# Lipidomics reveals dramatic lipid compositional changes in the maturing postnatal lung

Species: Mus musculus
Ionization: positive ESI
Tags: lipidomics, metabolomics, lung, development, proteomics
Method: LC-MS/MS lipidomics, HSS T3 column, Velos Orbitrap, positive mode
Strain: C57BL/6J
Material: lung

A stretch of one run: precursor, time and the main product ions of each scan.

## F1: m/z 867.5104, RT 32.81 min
# mass	int
385.218	999
849.442	615
695.540	345
506.168	248
483.268	189
507.320	170
481.324	161
505.229	138
482.292	123
769.542	114
387.248	113
850.402	107
383.187	90
775.516	80
489.290	80
465.292	79
509.348	77
737.506	74
479.331	63
811.430	61
311.141	58
463.317	56

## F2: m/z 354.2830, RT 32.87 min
# mass	int
103.019	999
175.004	752
337.225	317
336.270	84
266.925	25

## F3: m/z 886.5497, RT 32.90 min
# mass	int
509.201	999
184.072	750
485.201	511
527.206	237
461.199	231
510.206	186
462.205	147
503.212	147
198.970	102
565.684	94
373.209	94
142.947	90
780.216	89
281.834	89
482.494	86
669.008	83
791.311	80
91.012	78
435.217	78
435.283	75

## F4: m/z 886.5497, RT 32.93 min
# mass	int
509.251	999
485.183	703
626.538	547
868.497	504
813.490	265
812.414	252
856.274	232
550.232	133
527.350	117
486.106	112
826.361	106
811.723	106
869.386	101
625.585	93
510.026	91
850.585	89
584.171	79
682.449	76
549.218	75
802.381	69
810.935	65
830.390	64

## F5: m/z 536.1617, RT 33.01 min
# mass	int
299.060	999
281.050	512
149.044	449
415.034	415
344.974	224
167.054	181
359.026	177
104.107	131
223.062	94
221.083	86
239.093	64
184.072	62
341.015	55
225.041	37
240.098	35
181.025	32
326.963	22

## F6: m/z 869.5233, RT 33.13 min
# mass	int
851.585	999
387.311	754
385.333	553
697.568	331
810.466	313
184.063	190
813.669	181
609.502	158
852.564	155
386.338	130
833.540	123
465.349	119
787.401	112
478.184	105
686.540	102
728.617	100
605.418	92
835.409	89
841.491	89
606.331	87
483.155	86
771.631	83

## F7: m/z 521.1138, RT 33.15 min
# mass	int
503.435	999
502.462	648
280.982	143
187.055	134
184.028	111
461.370	107
463.424	85
391.441	71
504.266	68
223.096	65
297.139	60
237.221	51
349.350	50
505.170	44
459.331	43
327.359	42
112.947	41
299.154	41
474.695	38
485.516	34
395.177	33
478.373	33

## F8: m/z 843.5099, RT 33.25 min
# mass	int
506.245	999
507.294	844
825.596	799
505.210	497
361.370	319
671.574	254
458.276	239
385.254	218
459.250	211
408.266	149
457.268	137
489.241	131
807.420	121
311.301	90
441.228	74
219.119	74
184.044	73
409.298	69
782.455	66
337.404	62
597.489	61
353.289	59

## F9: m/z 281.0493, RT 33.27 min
# mass	int
263.149	999
264.219	236
245.267	174
221.217	121
235.104	96
205.160	79
224.142	78
151.141	78
223.169	77
237.142	59
247.177	57
207.104	49
169.154	45
177.209	42
170.143	42
167.147	41
239.096	41
151.841	38
208.146	36
155.103	35
113.094	35
139.108	34

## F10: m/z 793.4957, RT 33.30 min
# mass	int
311.257	999
184.072	832
337.272	348
385.271	283
457.231	218
293.225	147
120.965	143
95.085	88
359.251	86
278.179	83
483.248	83
185.075	82
279.181	64
269.222	63
620.491	62
438.236	62
407.736	60
391.371	58
132.867	55
219.247	53
606.544	50
298.268	49

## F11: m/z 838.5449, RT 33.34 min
# mass	int
311.236	999
385.306	650
820.599	605
779.496	578
510.218	547
509.165	463
602.344	330
764.390	298
435.150	252
461.245	237
821.391	230
436.237	222
697.508	197
802.542	186
184.030	181
795.504	173
653.613	168
620.413	166
621.320	163
793.551	146
782.333	136
794.702	123

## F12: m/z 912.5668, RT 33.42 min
# mass	int
509.201	999
510.204	784
527.212	523
528.214	461
838.429	454
385.272	278
184.072	180
176.991	112
124.937	85
584.240	76
373.210	63
583.238	61
374.212	48
198.973	37
562.256	35
131.085	34
142.947	30
93.069	27

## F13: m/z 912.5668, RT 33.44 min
# mass	int
385.205	999
509.167	365
510.179	320
838.357	128
867.528	67
511.141	66
528.263	38
849.597	30
894.462	27
527.217	23

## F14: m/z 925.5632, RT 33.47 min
# mass	int
541.295	999
907.549	443
925.556	236
865.585	219
523.176	213
385.291	92
851.483	91
890.003	78
868.553	65
373.238	58
386.350	58
866.564	53
540.421	51
789.724	50
895.382	50
522.290	47
906.407	45
859.418	44
867.568	41
623.310	40
837.580	39
763.681	38

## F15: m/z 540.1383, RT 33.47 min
# mass	int
104.107	999
105.110	239
184.072	214
283.050	37
208.236	35
373.291	35
247.180	34
217.178	32
303.804	32
517.866	30
94.065	29

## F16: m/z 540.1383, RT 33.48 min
# mass	int
523.294	999
522.455	869
507.210	414
495.217	200
477.508	174
283.127	139
480.385	118
521.430	112
284.713	107
482.271	98
481.385	91
479.263	78
508.250	75
441.349	68
504.397	65
476.665	63
425.944	58
511.260	56
423.312	52
506.476	50
361.204	50
531.050	46

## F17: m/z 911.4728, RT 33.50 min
# mass	int
509.201	999
510.217	241
837.453	185
527.279	55
893.510	26

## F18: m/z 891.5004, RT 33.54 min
# mass	int
506.222	999
507.207	880
505.228	739
873.470	289
489.241	151
407.287	136
408.223	97
409.300	81
488.257	56
487.277	55
835.588	39
386.261	36
874.448	32
581.348	30
387.263	30
508.077	25
353.224	22

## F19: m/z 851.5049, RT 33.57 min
# mass	int
184.072	999
851.510	808
385.272	218
386.275	213
387.283	181
312.238	102
311.235	95
293.224	61
121.100	50
155.010	49
313.242	48
697.494	43
270.225	42
777.472	41
294.228	41
390.087	40
145.100	39
736.945	37
666.513	33
295.057	33
662.368	32
209.130	31

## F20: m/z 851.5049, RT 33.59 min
# mass	int
833.534	999
385.287	977
386.265	780
666.539	573
387.221	567
777.377	273
759.580	257
311.224	154
710.649	151
697.544	146
184.071	126
467.183	123
425.193	122
522.242	122
788.580	122
469.365	116
757.516	113
758.769	109
623.394	108
674.474	108
679.651	105
764.582	103

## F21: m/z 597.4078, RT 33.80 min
# mass	int
580.534	999
579.613	270
421.426	205
541.312	126
539.300	113
523.384	93
499.369	71
175.079	71
537.212	68
313.224	63
581.350	55
577.883	53
515.155	51
317.352	50
521.382	50
167.038	47
173.197	44
534.303	43
561.447	41
536.445	40
538.266	40
540.596	37

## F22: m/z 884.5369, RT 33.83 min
# mass	int
866.623	999
623.432	234
825.483	231
826.401	224
848.711	182
582.418	179
752.859	176
549.428	162
530.315	155
811.508	153
855.442	149
743.963	144
823.197	137
797.538	136
505.210	135
525.065	133
703.865	123
840.608	120
841.312	119
838.809	114
518.383	111
557.297	107

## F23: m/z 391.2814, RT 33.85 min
# mass	int
149.006	999
279.124	900
113.075	307
166.971	225
261.101	225
275.191	78
247.154	51
373.335	41
260.229	41
233.200	25
331.232	22

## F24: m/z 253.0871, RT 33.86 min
# mass	int
235.135	999
196.119	884
236.158	510
138.070	440
178.128	247
211.037	243
195.040	137
217.194	66
210.091	41
194.186	40
193.210	38
151.181	37
142.078	33
154.067	33
168.982	30
205.129	25
219.170	24
97.093	21
71.073	21

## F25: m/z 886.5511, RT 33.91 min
# mass	int
184.072	999
509.201	867
485.199	562
461.201	391
510.202	253
503.209	243
462.206	238
527.201	219
254.999	201
198.973	200
626.695	200
497.879	160
692.347	158
148.942	146
170.065	144
396.777	142

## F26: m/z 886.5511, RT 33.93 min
# mass	int
485.251	999
509.292	847
868.508	451
812.494	358
813.374	280
701.595	268
827.665	240
826.738	191
869.478	189
584.586	162
828.665	147
811.592	144
856.558	139
851.071	136
308.195	117
382.290	116
510.217	115
624.447	110
605.309	110
483.442	108
626.665	103
669.535	103

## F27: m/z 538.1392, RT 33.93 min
# mass	int
104.107	999
184.072	140
301.057	77
299.060	70
417.032	65
283.045	37
149.044	35
223.063	32
300.061	30
281.049	28

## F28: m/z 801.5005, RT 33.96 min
# mass	int
783.494	999
337.201	513
385.276	415
727.546	210
311.199	165
647.453	121
784.487	104
184.094	102
465.223	96
660.376	89
573.590	89
757.266	79
709.458	76
677.525	75
385.961	65
574.508	59
742.367	54
293.202	51
261.725	51
339.299	51
473.394	51
555.573	47

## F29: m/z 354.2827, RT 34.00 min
# mass	int
103.033	999
175.053	666
337.178	299
336.170	93
266.943	52

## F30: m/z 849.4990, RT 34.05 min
# mass	int
385.244	999
831.443	599
695.567	177
775.585	159
311.258	149
789.476	142
465.321	138
293.232	126
521.263	108
677.539	106
757.590	103
387.337	79
383.302	68
832.568	65
603.396	61
601.384	53
623.488	50
519.231	48
790.490	47
621.419	44
763.494	42
389.277	40

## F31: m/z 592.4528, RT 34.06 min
# mass	int
184.072	999
104.107	529
574.414	58
100.111	43
574.475	37
155.009	34
262.101	29
575.374	29
423.808	29
589.550	25
109.991	22
539.728	22
170.804	22
93.116	22
190.240	20

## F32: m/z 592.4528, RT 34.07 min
# mass	int
574.427	999
505.340	272
575.389	209
183.976	116
395.393	98
547.949	94
534.376	68
546.595	55
532.348	54
569.722	51
516.306	48
462.250	46
450.261	44
531.582	44
461.053	39
584.834	38
493.491	37
487.465	37
369.273	36
510.135	36
557.325	36
271.064	35

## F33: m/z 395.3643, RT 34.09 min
# mass	int
297.262	999
255.214	921
311.238	841
377.264	838
161.105	820
257.188	711
283.238	670
313.198	638
285.176	559
271.182	519
203.204	487
299.265	472
325.236	461
159.043	409
229.181	406
135.062	397
213.092	390
147.129	388
243.259	380
269.164	363
215.204	361
187.004	331

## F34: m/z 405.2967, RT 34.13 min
# mass	int
247.050	999
289.112	615
141.095	532
261.162	458
275.069	447
148.975	265
85.084	259
387.246	247
127.133	237
113.148	157
345.235	125
265.158	124
279.204	82
293.209	76
388.245	57
307.270	52
347.297	52
363.202	49
362.089	46
342.186	44
267.237	41
233.098	40

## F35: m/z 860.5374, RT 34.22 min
# mass	int
801.518	999
842.687	341
696.310	143
677.631	143
800.529	138
506.193	137
802.559	133
505.186	121
824.522	112
507.485	101
536.479	86
502.270	86
665.536	85
775.411	84
826.646	81
711.687	73
658.980	73
841.345	69
504.105	69
685.683	69
719.537	65
728.646	64

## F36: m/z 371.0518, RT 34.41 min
# mass	int
328.971	999
194.991	271
353.044	261
259.217	199
355.096	172
295.034	153
311.037	137
147.031	104
241.150	73
129.052	69
313.095	37
287.034	35
329.958	31
269.018	30
325.349	22

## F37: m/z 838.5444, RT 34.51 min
# mass	int
820.519	999
184.031	260
485.237	255
461.124	190
779.348	159
620.472	124
697.629	116
764.528	111
485.961	105
821.376	103
621.775	102
483.252	101
463.200	86
436.237	84
765.494	75
487.166	64
757.610	58
479.342	56
602.346	55
802.462	41
498.446	41
385.345	40

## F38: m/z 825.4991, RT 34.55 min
# mass	int
184.072	999
825.502	187
185.076	142
155.010	48
311.235	38
385.272	38
361.272	36
597.458	33
293.223	31
124.999	23
269.223	22
129.054	21
121.101	20

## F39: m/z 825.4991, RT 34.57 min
# mass	int
807.494	999
385.241	300
361.230	279
751.442	229
184.035	194
733.443	113
684.504	88
808.359	71
311.202	70
579.372	70
293.192	64
597.515	63
671.594	61
287.272	54
447.271	52
465.197	47
673.665	45
766.340	45
769.328	42
269.196	41
767.585	41
335.327	39

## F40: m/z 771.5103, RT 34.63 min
# mass	int
337.289	999
753.571	821
599.569	461
712.439	346
771.519	246
673.573	246
754.610	121
697.417	119
630.499	117
735.560	114
383.357	105
622.565	98
617.998	92
715.416	90
711.465	88
388.196	88
386.155	88
729.111	80
587.420	75
661.237	73
384.270	67
588.517	66

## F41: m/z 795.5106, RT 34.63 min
# mass	int
184.072	999
338.274	224
337.271	212
120.965	171
458.232	138
339.282	132
623.502	121
185.075	100
459.220	72
457.230	72
359.257	60
360.259	46
795.516	40
641.504	40
549.453	36
612.459	35
121.100	26
275.704	25
381.651	24
609.365	23
424.067	23
131.869	22

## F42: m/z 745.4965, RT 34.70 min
# mass	int
311.231	999
727.374	833
337.177	730
685.547	631
183.988	511
686.670	338
573.557	333
728.389	280
569.603	269
687.437	263
657.393	257
648.681	207
475.348	185
337.888	141
560.361	133
495.545	133
450.276	128
508.254	121
699.036	121
491.111	120
684.873	108
405.408	106

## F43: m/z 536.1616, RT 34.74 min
# mass	int
299.060	999
149.044	566
281.049	491
344.975	342
167.054	228
415.035	148
359.026	133
184.072	83
225.041	83
221.083	82
223.062	77
239.093	71
341.017	41
326.964	34
355.068	33
104.106	26
283.028	25
285.007	20

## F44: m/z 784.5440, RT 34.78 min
# mass	int
421.252	999
364.247	634
766.535	420
643.556	373
403.251	118
365.261	93
420.283	80
329.330	70
184.076	51
419.308	50
767.566	47
266.231	42
311.280	40
366.288	39
456.185	34
546.457	32
474.266	32
473.251	31
422.015	29
748.826	29
455.190	23
544.401	22

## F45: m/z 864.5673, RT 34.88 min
# mass	int
337.224	999
385.214	910
510.165	310
509.184	301
790.431	179
461.200	178
819.567	128
462.147	124
511.162	85
846.467	63
801.369	51
528.289	47
647.512	44
480.285	25

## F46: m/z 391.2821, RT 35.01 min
# mass	int
148.942	999
279.099	912
113.077	335
261.028	194
166.955	190
373.304	44
233.034	21

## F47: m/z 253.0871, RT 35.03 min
# mass	int
235.144	999
196.109	686
236.139	372
138.074	333
210.963	250
195.080	188
178.196	161
59.050	74
217.169	70
194.055	66
196.964	55
156.187	52
193.013	48
179.200	38
169.053	38
155.190	31
207.131	31
154.112	30
142.112	29
180.181	25
139.046	23
153.150	22

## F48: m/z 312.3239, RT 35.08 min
# mass	int
295.100	999
294.215	613
252.113	425
239.213	277
277.313	256
254.272	216
280.206	205
238.247	200
255.055	181
253.079	155
167.100	155
191.169	148
231.216	113
180.119	112
109.103	109
182.987	105
269.235	97
241.190	92
296.167	91
181.117	86
123.145	85
270.338	84

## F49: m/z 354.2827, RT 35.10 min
# mass	int
103.073	999
175.069	728
337.205	355
336.225	70

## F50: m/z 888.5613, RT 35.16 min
# mass	int
509.232	999
485.259	587
510.276	575
361.269	568
487.125	557
511.309	550
486.132	503
385.344	432
814.572	391
717.446	383
870.542	304
828.514	190
871.415	187
829.546	183
847.118	183
815.506	182
505.289	169
830.388	123
703.560	113
627.396	111
844.817	105
852.861	100

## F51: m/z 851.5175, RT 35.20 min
# mass	int
387.252	999
833.514	756
385.240	453
697.638	253
777.559	226
287.043	150
764.650	137
666.644	129
295.243	121
821.587	119
759.509	87
673.324	73
311.226	72
795.522	69
389.335	68
293.287	66
815.583	65
199.137	65
523.280	64
329.260	62
793.566	61
792.587	60

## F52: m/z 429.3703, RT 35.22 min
# mass	int
411.345	999
340.997	579
393.331	527
318.822	363
412.328	173
341.917	172
295.262	101
271.230	93
383.466	76
303.255	72
253.204	70
311.254	59
369.330	55
257.230	51
175.221	51
358.775	45
199.145	43
229.139	41
299.266	39
313.236	38
394.415	37
203.133	37

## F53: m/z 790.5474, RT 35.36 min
# mass	int
433.183	999
772.506	798
479.237	400
773.406	389
619.544	178
406.284	165
461.214	154
335.317	146
756.614	134
716.496	115
618.519	105
437.146	94
754.529	77
438.229	68
313.281	68
415.290	57
184.139	56
605.585	53
337.336	53
731.404	52
774.251	49
709.517	49

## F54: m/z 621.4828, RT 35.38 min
# mass	int
565.237	999
509.188	371
335.170	206
271.163	172
433.167	135
603.494	122
241.163	101
337.274	62
279.066	51
566.262	50
215.190	44
434.219	41
453.196	41
243.239	28
353.296	21

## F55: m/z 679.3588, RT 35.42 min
# mass	int
661.564	999
621.338	701
662.671	613
184.135	595
603.551	441
405.195	369
515.167	358
581.504	354
619.539	346
622.424	325
657.198	312
605.362	309
435.297	260
492.294	233
641.537	229
669.976	228
573.777	227
660.672	203
575.388	198
567.485	181
599.470	170
520.352	170

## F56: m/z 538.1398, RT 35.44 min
# mass	int
104.106	999
184.072	583
301.058	312
299.059	239
149.044	197
346.971	131
300.061	108
281.050	99
283.047	85
167.055	77
417.033	73
151.040	61
124.999	58
344.977	47
282.049	42
345.979	36
239.091	32
223.064	32
169.051	30
100.112	27
493.062	25
528.974	25

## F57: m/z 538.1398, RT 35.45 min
# mass	int
521.114	999
505.087	413
520.192	253
397.468	110
283.010	99
280.995	67
492.327	40
478.281	40
282.067	28
184.083	27
521.957	26

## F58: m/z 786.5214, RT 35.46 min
# mass	int
645.563	999
786.511	257
644.495	211
768.640	207
627.536	124
769.508	89
601.661	71
727.648	67
726.632	64
603.581	60
743.845	58
184.093	52
646.468	50
709.438	50
677.543	50
622.440	49
422.434	44
425.343	40
647.451	38
328.212	36
433.306	35
662.554	35

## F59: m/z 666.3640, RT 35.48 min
# mass	int
621.306	999
509.182	410
565.244	119
335.175	103
453.120	86
279.113	78
271.204	66
433.151	61
223.050	41
215.142	28

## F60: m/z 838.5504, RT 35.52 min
# mass	int
820.635	999
644.315	739
779.639	511
621.531	491
485.188	400
838.555	348
764.229	274
778.906	233
653.559	221
697.578	211
184.066	186
461.323	180
483.238	122
765.402	114
463.260	98
462.339	95
620.409	78
795.616	72
655.618	68
652.768	67
821.506	64
802.521	55

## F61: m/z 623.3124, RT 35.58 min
# mass	int
567.261	999
434.136	312
511.148	301
566.288	279
510.187	205
433.138	184
336.116	111
435.102	110
272.141	92
337.127	82
335.076	72
241.128	50
273.194	48
242.196	48
271.134	48
280.048	41
279.095	40
243.150	39
509.263	37
454.130	36
455.127	32
378.054	32

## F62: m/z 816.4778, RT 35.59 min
# mass	int
196.092	999
337.237	336
194.924	321
461.161	301
644.482	252
184.032	157
798.596	131
462.134	92
742.541	85
753.513	53
799.513	51
643.413	51
463.231	47
338.033	30
797.549	30
479.381	30
771.622	29
735.530	24
692.534	23
439.242	21
786.322	21
383.217	20

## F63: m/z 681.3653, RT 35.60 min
# mass	int
622.356	999
621.389	701
663.332	532
607.413	163
623.345	158
487.195	112
625.126	104
664.206	93
596.223	91
649.497	85
655.855	67
335.180	66
319.074	65
583.425	65
489.593	63
647.647	62
638.305	62
491.402	60
507.559	54
566.392	53
632.767	51
459.337	49
